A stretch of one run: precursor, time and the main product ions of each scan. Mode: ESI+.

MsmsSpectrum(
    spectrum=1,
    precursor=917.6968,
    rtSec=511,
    peakList={635.472: 622, 639.514: 557, 677.974: 999, 760.634: 647, 789.947: 860, 913.770: 557}
)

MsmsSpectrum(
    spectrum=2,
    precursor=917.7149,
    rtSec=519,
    peakList={604.495: 999}
)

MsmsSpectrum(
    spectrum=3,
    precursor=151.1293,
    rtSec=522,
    peakList={109.077: 22, 120.083: 56, 133.088: 20, 134.095: 278, 135.104: 999, 136.104: 140, 151.131: 145}
)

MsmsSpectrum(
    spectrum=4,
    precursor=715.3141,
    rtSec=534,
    peakList={147.108: 119, 239.041: 96, 295.112: 91, 307.275: 54, 337.022: 211, 338.001: 60, 393.086: 295, 394.082: 60, 469.112: 121, 525.180: 267, 526.170: 212, 575.501: 63, 581.247: 597, 582.206: 199, 582.245: 261, 583.246: 60, 637.305: 999, 638.298: 481, 639.238: 107, 639.295: 148}
)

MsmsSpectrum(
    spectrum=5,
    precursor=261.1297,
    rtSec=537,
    peakList={95.088: 58, 136.062: 51, 147.122: 52, 181.143: 85, 203.185: 55, 245.227: 87, 261.132: 999}
)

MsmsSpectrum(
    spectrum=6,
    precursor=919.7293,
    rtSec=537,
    peakList={175.141: 120, 253.256: 120, 263.234: 185, 319.230: 224, 321.226: 196, 601.512: 185, 602.548: 161, 603.524: 159, 617.494: 298, 618.517: 193, 619.515: 187, 637.312: 170, 637.441: 417, 637.477: 193, 638.455: 178, 639.493: 474, 640.485: 119, 760.608: 141, 789.914: 195, 789.951: 226, 789.993: 180, 879.666: 215, 915.695: 341, 915.764: 193, 916.698: 293, 917.716: 999, 919.738: 804}
)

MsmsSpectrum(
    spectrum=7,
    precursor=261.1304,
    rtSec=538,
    peakList={109.103: 47, 133.088: 52, 149.121: 45, 180.957: 42, 181.145: 79, 245.225: 39, 261.131: 999}
)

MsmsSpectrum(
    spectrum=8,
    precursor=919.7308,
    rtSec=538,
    peakList={137.132: 171, 236.158: 173, 319.203: 423, 320.217: 185, 339.264: 152, 601.514: 192, 602.532: 300, 617.470: 190, 636.460: 164, 637.494: 250, 677.915: 182, 677.974: 220, 760.618: 208, 787.363: 147, 789.982: 157, 889.638: 271, 915.631: 187, 915.706: 271, 917.710: 903, 919.729: 999}
)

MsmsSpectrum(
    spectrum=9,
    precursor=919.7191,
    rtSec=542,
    peakList={133.103: 345, 317.197: 379, 602.521: 350, 617.482: 315, 617.523: 424, 619.525: 554, 623.498: 424, 638.513: 614, 639.486: 549, 641.542: 325, 789.948: 505, 790.022: 345, 881.803: 634, 899.816: 330, 915.685: 784, 917.657: 529, 917.701: 819, 917.741: 999}
)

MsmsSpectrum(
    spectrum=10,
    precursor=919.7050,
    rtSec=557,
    peakList={133.093: 314, 261.130: 337, 317.205: 267, 319.232: 364, 339.269: 376, 537.369: 244, 599.499: 252, 617.473: 519, 618.522: 298, 637.500: 604, 639.502: 248, 789.976: 557, 879.754: 271, 897.661: 287, 915.699: 534, 916.719: 438, 917.624: 290, 917.691: 999, 919.717: 922}
)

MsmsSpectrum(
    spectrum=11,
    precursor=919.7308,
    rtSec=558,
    peakList={261.122: 336, 317.205: 514, 319.220: 266, 321.234: 153, 339.286: 162, 340.275: 239, 565.941: 149, 599.481: 160, 604.547: 162, 617.501: 201, 619.502: 158, 619.526: 221, 635.475: 171, 637.396: 232, 637.480: 286, 639.491: 262, 640.502: 169, 641.468: 201, 677.914: 203, 677.979: 180, 789.915: 183, 789.997: 262, 901.738: 214, 915.728: 151, 917.419: 235, 917.728: 999, 919.742: 884}
)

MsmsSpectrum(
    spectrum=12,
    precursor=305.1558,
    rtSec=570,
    peakList={304.197: 52, 305.156: 999}
)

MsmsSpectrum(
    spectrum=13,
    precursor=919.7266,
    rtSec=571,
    peakList={210.035: 222, 317.212: 382, 335.270: 266, 337.286: 219, 602.544: 242, 617.518: 272, 639.476: 229, 641.437: 226, 917.579: 232, 917.694: 551, 919.715: 999}
)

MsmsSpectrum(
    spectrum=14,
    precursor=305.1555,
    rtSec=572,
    peakList={305.155: 999, 305.215: 54}
)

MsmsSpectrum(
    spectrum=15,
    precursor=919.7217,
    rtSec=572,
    peakList={317.219: 280, 319.223: 543, 619.533: 298, 625.516: 324, 627.438: 298, 639.491: 521, 677.933: 430, 915.682: 605, 916.696: 478, 917.717: 705, 919.714: 999}
)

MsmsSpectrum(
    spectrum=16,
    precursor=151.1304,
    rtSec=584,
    peakList={120.081: 123, 134.096: 433, 135.104: 999, 136.108: 101, 151.130: 153}
)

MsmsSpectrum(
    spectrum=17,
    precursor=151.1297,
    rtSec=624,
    peakList={89.997: 51, 106.069: 52, 108.011: 187, 110.007: 118, 112.006: 89, 116.926: 45, 120.082: 164, 121.083: 78, 122.073: 45, 128.009: 76, 128.025: 56, 129.012: 61, 134.096: 371, 135.105: 999, 136.109: 213, 136.826: 74, 138.011: 96, 139.028: 58, 148.109: 78, 151.133: 346}
)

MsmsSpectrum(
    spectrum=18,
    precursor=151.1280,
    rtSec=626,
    peakList={89.995: 58, 91.007: 85, 99.009: 87, 106.061: 48, 107.077: 92, 108.022: 53, 110.011: 77, 112.002: 47, 120.084: 176, 128.020: 47, 129.012: 46, 134.096: 526, 134.974: 43, 135.103: 999, 136.106: 264, 138.018: 91, 139.005: 83, 139.029: 57, 151.131: 419}
)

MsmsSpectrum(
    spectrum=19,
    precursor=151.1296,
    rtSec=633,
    peakList={99.005: 76, 108.012: 71, 110.011: 121, 115.049: 68, 120.082: 349, 130.008: 95, 132.010: 87, 134.096: 523, 135.104: 999, 136.108: 274, 138.016: 197, 139.021: 88, 151.129: 298}
)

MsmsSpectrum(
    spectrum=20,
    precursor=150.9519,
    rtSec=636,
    peakList={108.019: 90, 109.016: 113, 110.007: 95, 120.082: 57, 121.088: 78, 128.011: 109, 129.009: 173, 132.006: 58, 134.093: 305, 135.102: 999, 136.111: 176, 138.018: 152, 139.018: 71}
)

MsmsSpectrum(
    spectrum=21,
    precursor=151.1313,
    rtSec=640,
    peakList={93.008: 161, 99.013: 238, 108.015: 240, 120.080: 189, 130.997: 161, 134.096: 461, 135.104: 999, 135.918: 128, 136.107: 139, 137.114: 117, 138.022: 232, 139.015: 161, 148.107: 108, 151.132: 438}
)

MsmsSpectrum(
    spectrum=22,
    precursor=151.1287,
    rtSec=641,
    peakList={99.013: 128, 108.017: 135, 109.013: 150, 120.078: 254, 129.009: 152, 130.007: 158, 134.096: 407, 135.103: 999, 136.109: 201, 138.019: 135, 151.132: 440}
)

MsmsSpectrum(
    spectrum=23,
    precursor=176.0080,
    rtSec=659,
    peakList={89.975: 41, 97.994: 317, 98.993: 53, 99.987: 66, 101.003: 52, 106.999: 530, 107.024: 77, 107.995: 89, 108.996: 112, 116.004: 999, 116.969: 42, 117.004: 116, 125.011: 310, 126.009: 82, 137.001: 338, 137.999: 77, 140.013: 61, 146.006: 746, 147.003: 87, 156.968: 65}
)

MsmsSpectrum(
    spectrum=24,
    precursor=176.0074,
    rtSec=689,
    peakList={90.983: 62, 97.993: 405, 98.987: 60, 99.993: 92, 103.051: 60, 106.999: 807, 107.993: 239, 108.996: 64, 116.006: 999, 117.009: 103, 118.005: 50, 125.012: 239, 134.978: 50, 137.002: 365, 137.998: 182, 138.958: 52, 146.005: 593, 147.005: 58, 147.991: 74, 158.002: 108}
)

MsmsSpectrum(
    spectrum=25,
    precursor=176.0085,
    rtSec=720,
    peakList={97.994: 523, 98.106: 62, 98.987: 204, 107.000: 629, 107.995: 50, 108.992: 112, 116.004: 999, 117.001: 64, 117.996: 104, 125.010: 213, 134.976: 50, 137.000: 542, 137.996: 121, 138.986: 48, 146.008: 806, 147.008: 90, 148.002: 98}
)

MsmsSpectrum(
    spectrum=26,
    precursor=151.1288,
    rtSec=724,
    peakList={108.014: 63, 120.084: 126, 122.096: 57, 132.012: 74, 134.094: 439, 135.104: 999, 136.106: 127, 138.018: 60, 140.009: 60}
)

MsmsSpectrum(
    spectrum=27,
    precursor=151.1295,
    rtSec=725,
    peakList={100.005: 38, 101.008: 41, 106.069: 28, 108.076: 27, 120.078: 93, 134.093: 271, 135.104: 999, 136.109: 104, 138.016: 75, 151.128: 189}
)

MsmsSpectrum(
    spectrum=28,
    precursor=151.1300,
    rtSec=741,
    peakList={91.052: 24, 106.062: 37, 108.081: 34, 109.082: 31, 120.081: 163, 122.090: 27, 132.070: 27, 134.095: 302, 135.104: 999, 136.109: 110, 151.131: 209}
)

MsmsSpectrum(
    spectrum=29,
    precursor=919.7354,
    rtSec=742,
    peakList={602.496: 380, 789.932: 508, 789.997: 999, 917.702: 698, 919.749: 770}
)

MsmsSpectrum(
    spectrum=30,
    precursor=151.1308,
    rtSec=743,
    peakList={107.074: 20, 108.076: 27, 118.063: 25, 119.078: 20, 120.079: 88, 121.084: 36, 122.004: 28, 133.085: 29, 134.096: 454, 135.104: 999, 136.107: 177, 137.119: 21, 148.098: 24, 151.131: 237}
)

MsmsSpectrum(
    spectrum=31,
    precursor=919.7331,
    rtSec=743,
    peakList={639.515: 740, 677.992: 474, 789.997: 999, 917.617: 607, 917.698: 474, 919.740: 752}
)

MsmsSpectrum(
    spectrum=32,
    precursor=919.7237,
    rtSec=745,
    peakList={317.214: 496, 319.217: 999, 638.453: 701, 639.515: 794, 677.931: 602, 678.914: 765, 789.986: 588, 791.021: 489, 880.656: 510, 917.680: 970, 917.735: 857}
)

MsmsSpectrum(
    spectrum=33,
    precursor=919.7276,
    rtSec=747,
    peakList={319.221: 595, 617.487: 548, 677.985: 475, 789.985: 999, 917.673: 776, 917.702: 427, 919.717: 439}
)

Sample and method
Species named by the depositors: Fungi
MS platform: maXis
Study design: A collection of fungal isolates from varied environments profiled by LC-MS on a maXis instrument for the GNPS platform.
This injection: method: maXis
Dataset: Fungi Collection
Tags: Fungi
Accession: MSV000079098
